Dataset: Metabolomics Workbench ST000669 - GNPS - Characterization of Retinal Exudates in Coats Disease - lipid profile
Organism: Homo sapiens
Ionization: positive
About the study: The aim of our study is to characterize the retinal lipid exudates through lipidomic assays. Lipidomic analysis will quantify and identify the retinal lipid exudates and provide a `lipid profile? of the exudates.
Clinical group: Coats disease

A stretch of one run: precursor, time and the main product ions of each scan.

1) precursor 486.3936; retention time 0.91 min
88.114: 30
173.132: 20
277.216: 15
289.226: 25
328.186: 16
397.350: 13
405.366: 19
415.358: 100
433.331: 17
433.362: 92
451.371: 50
469.259: 13
469.356: 42
469.386: 74

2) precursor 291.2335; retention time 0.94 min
84.082: 2
98.097: 2
140.143: 47
141.147: 72
142.150: 32
291.234: 100

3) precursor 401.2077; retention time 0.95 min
59.063: 100
88.117: 14
97.067: 4
109.066: 4
119.080: 17
134.068: 10
159.114: 8
188.117: 9
265.280: 3
338.970: 16
345.134: 31
383.288: 17

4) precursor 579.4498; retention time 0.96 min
140.144: 12
141.146: 8
289.227: 49
290.231: 100
291.233: 49

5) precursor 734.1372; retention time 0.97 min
521.137: 4
594.164: 6
616.174: 100
638.157: 32
656.166: 12
674.227: 21
734.144: 30

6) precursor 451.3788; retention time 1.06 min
119.086: 10
120.089: 7
389.343: 8
391.164: 28
391.354: 14
395.099: 14
398.311: 100
407.228: 16
415.325: 9
415.357: 22
416.321: 29
433.361: 23
434.182: 42
451.373: 39

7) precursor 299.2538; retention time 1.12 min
130.940: 100
187.001: 82
197.106: 69
211.118: 60
212.133: 42
225.101: 66
225.132: 39
239.117: 65
240.125: 26
257.128: 31
271.144: 63
281.247: 63
284.114: 46
299.258: 60

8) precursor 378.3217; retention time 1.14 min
55.056: 9
73.067: 54
100.114: 5
145.122: 48
185.081: 5
217.181: 15
255.976: 8
256.962: 22
257.967: 22
289.237: 14
291.234: 8
337.184: 5
361.298: 45
378.320: 100

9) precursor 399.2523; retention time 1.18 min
57.072: 3
85.030: 10
101.098: 4
119.086: 5
133.063: 2
135.080: 4
199.073: 22
256.962: 9
264.132: 3
265.134: 2
299.162: 33
338.966: 15
340.254: 6
399.248: 100

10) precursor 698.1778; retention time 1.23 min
521.137: 15
594.163: 23
638.155: 100
656.167: 43
698.176: 68

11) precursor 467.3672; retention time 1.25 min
85.031: 20
123.119: 14
165.120: 17
217.163: 11
337.238: 13
395.322: 14
407.165: 49
413.333: 42
413.363: 11
414.308: 23
431.330: 15
431.351: 100
432.313: 23
449.366: 66

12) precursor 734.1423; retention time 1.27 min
521.145: 5
594.169: 7
616.170: 100
638.154: 35
656.137: 5
656.171: 11
674.224: 20
725.469: 4
734.144: 35

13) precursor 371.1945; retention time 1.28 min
59.063: 6
71.051: 1
83.048: 3
95.049: 3
159.019: 19
165.028: 1
165.039: 1
211.048: 2
215.084: 9
280.097: 2
318.260: 2
353.335: 1
354.292: 2
371.197: 100

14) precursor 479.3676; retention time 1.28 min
298.129: 7
338.272: 3
419.170: 7
419.187: 11
419.311: 100
425.334: 6
437.327: 38
438.281: 6
443.340: 15
451.209: 7
461.176: 6
461.365: 4
479.369: 65

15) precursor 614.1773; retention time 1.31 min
227.200: 8
496.164: 1
541.153: 2
553.415: 1
555.166: 14
597.419: 1
612.240: 1
614.180: 100

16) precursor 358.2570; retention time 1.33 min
115.040: 8
133.100: 5
137.057: 5
175.108: 7
193.121: 19
221.117: 21
249.183: 11
253.143: 30
256.963: 31
277.177: 11
281.209: 35
309.205: 100
341.091: 35
358.256: 19

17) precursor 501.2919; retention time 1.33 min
59.063: 37
88.112: 21
89.115: 5
177.164: 3
280.232: 11
309.165: 4
405.302: 13
414.293: 8
465.367: 7
466.334: 4
466.411: 4
483.372: 6
484.344: 3
501.292: 100

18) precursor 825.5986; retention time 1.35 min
307.258: 4
413.303: 100
616.168: 4
817.032: 7
825.599: 14

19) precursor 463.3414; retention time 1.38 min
59.064: 2
133.086: 3
183.099: 7
211.129: 2
221.153: 3
243.153: 3
247.165: 4
362.218: 4
362.235: 2
370.731: 6
410.307: 7
428.301: 4
446.332: 13
463.338: 100

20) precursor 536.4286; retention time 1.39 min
277.217: 8
339.256: 5
340.252: 6
367.261: 5
369.276: 5
403.292: 5
403.352: 9
405.297: 11
465.370: 28
478.193: 6
483.382: 20
501.389: 100
519.399: 45
536.433: 14

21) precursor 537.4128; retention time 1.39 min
207.171: 2
278.214: 3
386.310: 3
406.304: 6
448.342: 3
457.357: 3
466.369: 16
479.201: 3
484.375: 8
501.387: 6
502.394: 39
519.398: 7
520.403: 39
537.408: 100

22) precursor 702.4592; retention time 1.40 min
133.083: 6
211.131: 9
227.199: 5
283.165: 5
307.261: 20
439.266: 8
457.277: 12
585.325: 7
616.171: 23
667.406: 4
685.413: 42
685.504: 5
693.947: 14
702.455: 100

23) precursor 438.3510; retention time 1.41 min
133.085: 6
161.130: 9
227.200: 100
229.209: 9
239.149: 17
251.198: 6
273.218: 6
343.297: 7
361.310: 19
367.299: 9
375.326: 26
385.308: 37
403.322: 29
421.324: 62

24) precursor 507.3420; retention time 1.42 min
105.068: 2
106.071: 1
249.113: 3
250.111: 2
250.120: 2
267.160: 2
301.120: 2
319.211: 3
366.267: 3
425.152: 3
490.228: 26
490.362: 3
505.715: 3
507.339: 100

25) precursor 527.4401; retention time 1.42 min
59.062: 86
219.173: 16
227.201: 75
228.203: 100
267.193: 8
328.215: 9
413.313: 15
444.177: 15
467.227: 15
509.311: 22
509.347: 16
510.351: 35
510.376: 30
510.395: 5

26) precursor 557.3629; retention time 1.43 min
224.174: 3
379.282: 4
380.288: 4
392.360: 9
406.375: 7
468.388: 5
486.398: 5
497.154: 5
504.412: 30
521.420: 7
522.420: 100
540.430: 36
557.367: 57

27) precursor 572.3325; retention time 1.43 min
125.000: 3
133.089: 2
184.073: 61
239.160: 3
295.228: 4
309.277: 4
512.306: 7
537.413: 4
546.366: 3
555.384: 3
555.410: 3
572.332: 100

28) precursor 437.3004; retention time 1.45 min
239.158: 1
256.963: 10
274.974: 1
316.987: 1
317.178: 14
359.289: 1
377.196: 1
378.173: 1
385.312: 1
419.297: 2
419.316: 3
419.339: 2
420.313: 3
437.301: 100

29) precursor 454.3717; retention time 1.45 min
89.061: 15
133.085: 17
177.110: 11
243.238: 4
283.175: 40
313.265: 14
393.319: 5
401.329: 5
413.247: 5
413.267: 4
419.345: 5
437.345: 95
454.373: 100

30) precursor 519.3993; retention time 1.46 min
223.167: 4
314.278: 4
339.167: 3
399.242: 7
403.356: 8
459.283: 12
460.246: 11
465.371: 5
477.272: 4
478.326: 4
483.373: 8
501.382: 32
502.247: 31
519.401: 100

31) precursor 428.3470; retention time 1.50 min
88.112: 10
169.065: 11
187.075: 100
243.135: 49
263.127: 5
267.162: 66
285.174: 23
299.203: 45
327.182: 9
327.199: 5
355.259: 11
355.274: 5
368.199: 32
428.349: 51

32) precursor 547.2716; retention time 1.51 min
59.062: 13
119.084: 14
133.084: 5
184.075: 9
291.230: 4
383.142: 4
404.251: 8
425.149: 11
487.295: 12
489.260: 11
489.277: 23
530.368: 26
530.387: 9
547.273: 100

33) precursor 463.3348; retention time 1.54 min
183.099: 8
211.125: 8
239.161: 11
247.155: 3
298.951: 3
367.188: 2
410.316: 4
422.320: 5
422.346: 2
427.216: 3
427.322: 3
430.082: 2
446.330: 3
463.339: 100

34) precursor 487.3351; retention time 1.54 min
245.149: 11
263.164: 5
265.175: 6
292.233: 5
321.223: 6
350.352: 5
367.191: 13
368.359: 13
416.358: 36
434.368: 40
452.379: 13
469.382: 8
470.389: 76
487.338: 100

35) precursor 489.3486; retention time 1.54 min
105.072: 2
119.084: 1
211.127: 2
237.147: 2
239.162: 3
281.129: 1
283.103: 5
284.114: 3
301.217: 1
303.229: 2
321.237: 4
416.213: 2
472.398: 3
489.351: 100

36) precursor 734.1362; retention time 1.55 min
521.142: 5
594.162: 9
616.174: 100
638.156: 30
656.164: 12
674.224: 21
734.140: 32

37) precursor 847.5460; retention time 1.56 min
133.087: 4
307.264: 12
419.223: 5
459.256: 9
518.314: 9
519.284: 2
519.317: 8
519.346: 2
532.282: 2
830.504: 4
830.541: 6
831.023: 2
839.037: 22
847.549: 100

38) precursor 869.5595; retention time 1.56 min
133.084: 3
177.106: 2
239.145: 2
263.227: 3
307.261: 14
333.264: 2
551.297: 2
585.261: 2
616.179: 5
809.466: 2
861.043: 23
861.096: 3
861.544: 2
869.562: 100

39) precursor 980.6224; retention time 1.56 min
133.085: 2
177.113: 1
309.281: 11
371.223: 1
520.328: 1
616.174: 2
651.443: 2
652.118: 2
652.173: 2
670.169: 3
963.620: 2
972.118: 11
972.585: 2
980.634: 100

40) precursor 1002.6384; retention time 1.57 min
309.278: 5
521.405: 2
616.173: 50
674.230: 16
944.402: 2
994.132: 7
994.643: 2
1002.647: 100

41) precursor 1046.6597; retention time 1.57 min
133.086: 2
309.274: 6
441.341: 3
577.372: 3
578.364: 4
616.154: 3
616.177: 11
617.169: 7
618.182: 3
638.171: 2
718.154: 1
748.289: 2
1038.163: 18
1046.668: 100

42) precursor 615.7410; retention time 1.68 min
89.059: 6
133.085: 14
177.111: 11
283.173: 8
309.277: 77
331.178: 8
498.154: 13
556.177: 6
557.159: 77
598.406: 11
604.393: 25
610.070: 49
610.404: 9
615.745: 100

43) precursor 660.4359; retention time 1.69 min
89.060: 6
133.086: 16
177.112: 8
309.277: 79
310.280: 20
371.231: 6
459.283: 9
507.281: 6
648.756: 15
649.091: 6
651.926: 6
654.428: 34
654.768: 31
660.438: 100

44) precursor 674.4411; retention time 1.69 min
309.277: 13
555.161: 3
614.178: 100
616.171: 23
668.770: 8
674.446: 23

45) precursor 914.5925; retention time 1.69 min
133.085: 2
177.111: 1
309.278: 13
327.201: 1
441.353: 1
463.252: 1
518.320: 1
551.292: 1
616.175: 3
862.040: 1
897.567: 2
906.084: 19
906.587: 2
914.595: 100

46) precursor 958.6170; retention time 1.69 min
133.086: 2
177.110: 1
309.279: 12
310.283: 1
327.203: 1
371.233: 1
507.278: 1
616.171: 2
654.127: 4
672.135: 2
941.589: 1
950.108: 15
950.619: 1
958.623: 100

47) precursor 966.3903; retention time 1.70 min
459.248: 3
496.338: 2
518.320: 22
519.324: 5
520.329: 4
521.137: 3
594.169: 8
616.181: 2
638.156: 58
656.169: 28
966.394: 100

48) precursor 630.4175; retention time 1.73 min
89.061: 5
133.086: 11
177.111: 5
279.232: 4
281.248: 4
283.171: 3
297.240: 3
309.278: 53
547.333: 4
570.168: 42
613.498: 4
619.071: 11
624.740: 36
630.419: 100

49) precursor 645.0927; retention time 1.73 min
89.060: 6
133.086: 14
177.112: 6
239.149: 4
309.276: 84
310.281: 6
343.193: 5
459.269: 7
628.064: 5
633.744: 14
634.070: 5
639.418: 38
639.750: 15
645.093: 100

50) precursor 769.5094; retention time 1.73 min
89.061: 3
133.087: 4
177.113: 3
195.123: 4
239.148: 5
283.172: 5
283.256: 4
309.276: 19
432.275: 2
639.358: 2
752.481: 2
760.997: 29
767.030: 3
769.511: 100

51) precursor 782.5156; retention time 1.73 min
133.086: 3
177.113: 1
307.261: 1
308.261: 1
309.280: 19
371.225: 2
375.201: 1
463.251: 1
595.309: 1
765.487: 6
774.002: 28
774.489: 1
774.523: 1
782.513: 100

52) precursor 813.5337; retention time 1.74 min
133.086: 3
195.122: 2
239.150: 3
283.264: 6
300.209: 3
309.277: 13
331.174: 2
485.297: 3
507.276: 2
509.322: 2
769.433: 6
796.506: 3
805.019: 20
813.535: 100

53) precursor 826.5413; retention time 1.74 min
89.061: 1
133.086: 3
177.111: 2
221.139: 1
239.149: 1
309.279: 20
327.199: 1
371.230: 1
419.232: 1
463.251: 1
809.528: 5
818.030: 26
823.916: 1
826.542: 100

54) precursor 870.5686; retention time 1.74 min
133.086: 2
177.112: 1
309.276: 15
353.299: 1
616.176: 2
853.530: 2
862.058: 24
862.562: 1
867.801: 1
870.570: 100

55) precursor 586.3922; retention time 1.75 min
89.060: 5
133.086: 12
177.114: 8
265.252: 8
283.172: 6
300.131: 4
309.279: 59
343.198: 4
362.238: 3
569.424: 4
575.041: 17
580.714: 31
581.050: 5
586.390: 100

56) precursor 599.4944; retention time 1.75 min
59.063: 16
295.219: 2
299.138: 9
343.199: 1
426.207: 1
476.173: 4
526.202: 4
545.412: 3
581.218: 3
581.250: 3
582.211: 4
582.252: 11
582.450: 3
599.493: 100

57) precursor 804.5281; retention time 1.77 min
133.087: 3
177.112: 2
309.279: 21
331.179: 1
371.229: 1
375.200: 1
419.226: 2
459.282: 1
463.253: 1
787.510: 4
788.003: 1
796.019: 29
796.518: 2
804.531: 100

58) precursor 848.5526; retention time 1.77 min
89.061: 1
133.085: 2
177.112: 2
239.149: 1
309.279: 22
331.176: 1
419.228: 1
463.255: 1
544.338: 5
564.446: 1
831.534: 3
840.046: 23
840.552: 1
848.557: 100

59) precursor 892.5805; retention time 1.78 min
133.086: 2
177.113: 1
309.279: 16
327.203: 1
371.230: 1
463.255: 1
588.261: 1
638.155: 3
656.166: 2
875.557: 2
884.071: 21
884.579: 1
889.710: 1
892.583: 100

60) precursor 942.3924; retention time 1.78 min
521.142: 3
594.167: 6
638.157: 47
656.166: 23
942.398: 100

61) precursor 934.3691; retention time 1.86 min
610.146: 3
654.125: 30
654.480: 1
672.133: 16
934.362: 100

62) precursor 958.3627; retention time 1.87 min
133.085: 2
177.110: 2
309.278: 21
426.361: 1
507.265: 1
610.136: 2
616.164: 2
654.123: 18
672.133: 12
928.095: 2
941.594: 2
950.110: 26
950.594: 2
958.356: 100

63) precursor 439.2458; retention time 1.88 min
319.194: 100
320.196: 3
337.204: 11
379.216: 19
439.247: 12

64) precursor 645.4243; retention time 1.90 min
89.061: 4
133.085: 8
177.113: 5
309.279: 51
310.282: 7
327.201: 3
432.277: 3
633.744: 6
634.082: 5
634.417: 3
639.418: 14
639.757: 21
640.082: 3
645.425: 100

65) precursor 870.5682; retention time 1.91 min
89.060: 1
133.086: 2
177.113: 1
309.278: 18
327.199: 1
331.177: 1
375.201: 1
463.256: 1
589.259: 1
590.263: 2
853.538: 2
862.056: 21
862.553: 1
870.567: 100

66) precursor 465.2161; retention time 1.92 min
119.085: 9
197.073: 16
220.126: 35
223.153: 21
224.176: 7
235.147: 100
237.164: 38
281.108: 16
313.133: 10
331.145: 56
402.330: 9
429.309: 15
430.338: 19
448.346: 29

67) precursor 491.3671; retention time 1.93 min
147.019: 1
159.020: 1
165.033: 3
183.040: 4
211.129: 13
229.001: 10
239.162: 7
275.190: 1
303.228: 5
361.094: 1
379.106: 4
435.167: 27
474.366: 2
491.366: 100

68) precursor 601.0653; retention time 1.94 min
89.062: 5
133.085: 11
175.096: 3
177.112: 6
309.277: 69
310.284: 8
327.197: 5
331.173: 5
415.245: 3
503.306: 7
564.348: 6
589.716: 19
595.392: 43
601.066: 100

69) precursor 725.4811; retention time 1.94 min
133.086: 4
151.097: 2
177.113: 2
195.124: 5
239.147: 8
283.172: 3
283.258: 3
309.279: 30
357.194: 3
551.290: 2
641.923: 5
708.459: 8
716.971: 37
725.484: 100

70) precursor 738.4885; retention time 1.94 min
89.059: 1
133.086: 3
177.111: 2
239.148: 1
283.173: 1
287.148: 1
309.277: 35
327.202: 1
331.171: 2
459.279: 1
721.470: 7
729.978: 36
736.123: 2
738.491: 100

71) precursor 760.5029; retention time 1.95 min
89.060: 1
133.086: 4
177.113: 2
243.122: 1
287.144: 1
309.278: 35
331.175: 2
375.197: 2
419.227: 1
743.474: 6
751.992: 31
752.489: 2
760.503: 100

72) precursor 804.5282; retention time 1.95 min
89.060: 1
133.085: 3
177.111: 2
283.176: 1
309.277: 29
331.175: 2
353.299: 1
375.198: 1
419.230: 1
787.493: 4
796.017: 29
796.522: 1
801.978: 1
804.529: 100

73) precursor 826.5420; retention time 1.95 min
89.061: 1
133.086: 2
177.112: 1
309.278: 26
327.198: 1
331.172: 1
371.226: 1
375.202: 1
419.226: 2
463.253: 1
809.518: 3
818.030: 25
818.532: 1
826.542: 100

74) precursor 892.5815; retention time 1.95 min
89.061: 1
133.085: 2
177.112: 1
221.139: 1
309.278: 13
310.283: 1
375.201: 1
415.259: 1
463.251: 1
679.411: 1
875.550: 2
884.067: 16
884.588: 1
892.583: 100

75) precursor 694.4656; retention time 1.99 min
89.060: 2
133.086: 4
177.113: 2
243.123: 2
287.146: 2
309.278: 41
331.175: 2
375.197: 2
579.536: 7
634.445: 1
677.433: 7
685.951: 37
686.453: 2
694.464: 100

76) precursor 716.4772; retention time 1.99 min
89.061: 1
133.085: 3
177.113: 2
287.147: 2
309.278: 41
331.173: 2
375.203: 2
415.248: 2
656.122: 2
699.453: 6
707.965: 34
708.471: 2
716.479: 100

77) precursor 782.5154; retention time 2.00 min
89.060: 1
133.086: 3
177.112: 2
287.148: 1
309.279: 29
327.200: 1
331.178: 1
375.200: 1
419.230: 1
765.492: 4
774.004: 28
774.506: 2
780.025: 1
782.518: 100

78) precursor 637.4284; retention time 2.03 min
121.100: 2
133.086: 7
177.109: 3
195.121: 6
239.151: 3
243.125: 4
265.257: 2
309.276: 41
419.225: 4
520.420: 2
577.394: 4
620.405: 10
628.916: 42
637.429: 100

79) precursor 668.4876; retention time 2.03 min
281.247: 47
548.292: 2
595.240: 2
595.271: 2
606.242: 2
608.324: 21
651.314: 13
651.462: 16
668.488: 100

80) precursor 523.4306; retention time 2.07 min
59.062: 7
104.106: 18
105.108: 12
125.001: 8
184.073: 100
185.077: 28
339.286: 4
450.159: 5
469.391: 20
487.398: 18
505.349: 34
505.418: 61
506.403: 9
523.431: 49

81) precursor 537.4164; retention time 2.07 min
277.213: 13
281.246: 28
282.249: 29
347.296: 12
466.363: 17
477.183: 70
477.234: 18
478.179: 20
479.204: 20
502.391: 40
502.405: 22
520.383: 17
520.411: 34
537.417: 100

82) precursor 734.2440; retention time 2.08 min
616.175: 100
638.155: 11
656.167: 4
674.221: 18
734.245: 4

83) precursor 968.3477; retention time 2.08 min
239.148: 4
421.352: 4
438.377: 26
532.337: 11
594.169: 4
616.172: 100
617.167: 7
638.153: 18
656.165: 7

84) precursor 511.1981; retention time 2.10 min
86.097: 4
104.108: 20
105.111: 6
125.001: 6
184.074: 100
185.077: 27
328.294: 4
455.133: 15
493.342: 40
511.194: 31

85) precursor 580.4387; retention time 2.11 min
281.246: 98
563.416: 27
580.435: 100

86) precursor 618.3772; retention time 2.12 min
88.113: 32
531.262: 2
559.162: 6
616.218: 1
616.396: 2
618.374: 100

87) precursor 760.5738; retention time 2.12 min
89.061: 1
133.086: 5
177.112: 3
221.138: 1
230.246: 1
309.190: 1
309.278: 11
547.330: 15
743.486: 2
743.552: 2
751.990: 10
752.492: 2
758.165: 1
760.573: 100

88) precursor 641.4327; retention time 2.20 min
89.061: 2
111.093: 3
133.087: 2
297.123: 2
299.139: 4
309.278: 43
385.189: 2
581.235: 3
581.333: 4
581.380: 2
583.253: 16
605.242: 3
632.921: 14
641.433: 100

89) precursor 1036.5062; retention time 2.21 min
119.085: 4
397.197: 6
411.182: 4
506.365: 4
531.271: 100
548.297: 40
1036.503: 34

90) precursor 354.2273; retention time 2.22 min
88.113: 5
271.932: 11
295.193: 100
313.210: 18
319.260: 5
319.298: 5
337.276: 5
337.302: 4
337.313: 4

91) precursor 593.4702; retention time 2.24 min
280.238: 6
295.195: 15
296.201: 9
314.211: 8
319.196: 9
473.294: 15
533.362: 16
552.438: 46
558.448: 37
570.446: 11
575.469: 10
576.394: 10
576.460: 29
593.470: 100
